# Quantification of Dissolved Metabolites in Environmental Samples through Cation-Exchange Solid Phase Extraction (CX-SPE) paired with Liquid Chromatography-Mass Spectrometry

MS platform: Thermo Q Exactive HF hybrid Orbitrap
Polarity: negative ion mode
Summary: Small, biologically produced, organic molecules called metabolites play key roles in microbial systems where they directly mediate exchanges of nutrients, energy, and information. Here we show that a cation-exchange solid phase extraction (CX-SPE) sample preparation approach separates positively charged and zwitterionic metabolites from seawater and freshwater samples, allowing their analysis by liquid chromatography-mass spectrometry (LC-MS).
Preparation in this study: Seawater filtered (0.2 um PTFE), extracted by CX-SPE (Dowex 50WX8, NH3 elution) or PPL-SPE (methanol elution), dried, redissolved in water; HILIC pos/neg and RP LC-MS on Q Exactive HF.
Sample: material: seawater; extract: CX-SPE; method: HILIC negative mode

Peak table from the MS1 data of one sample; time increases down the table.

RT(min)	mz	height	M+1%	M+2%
9.10	224.013	1.5e5	-	-
9.10	61.017	1.3e5	-	-
9.10	209.934	1.0e5	-	-
9.10	134.864	9.5e4	-	-
9.10	205.073	3.5e4	-	-
9.12	96.969	1.7e5	-	-
9.12	196.065	1.5e5	-	-
9.12	132.867	1.4e5	-	-
9.12	167.836	1.0e5	-	-
9.12	169.834	9.7e4	-	-
9.12	268.902	9.0e4	-	-
9.12	212.019	7.0e4	-	-
9.12	125.899	6.8e4	-	-
9.12	134.894	5.6e4	-	-
9.12	136.862	5.4e4	-	-
9.12	289.909	4.5e4	-	-
9.12	259.937	4.4e4	-	-
9.13	257.940	1.3e5	-	-
9.13	92.927	8.8e4	-	-
9.13	364.890	7.1e4	-	-
9.13	348.870	6.7e4	-	-
9.13	226.010	6.0e4	-	-
9.13	74.961	6.0e4	-	-
9.13	171.831	5.2e4	-	-
9.15	177.981	9.3e4	-	-
9.15	287.912	9.0e4	-	-
9.15	94.924	5.1e4	-	-
9.15	270.899	5.0e4	-	-
9.15	211.931	4.0e4	-	-
9.16	135.029	1.2e5	-	-
9.16	237.090	3.9e4	-	-
9.16	265.148	3.8e4	-	-
9.18	140.071	1.9e5	-	-
9.18	100.960	4.1e4	-	-
9.20	166.022	6.7e4	-	-
9.21	93.017	4.3e4	-	-
9.24	167.053	1.3e5	-	-
9.24	169.053	8.3e4	-	-
9.26	61.027	6.7e4	-	-
9.26	61.006	4.1e4	-	-
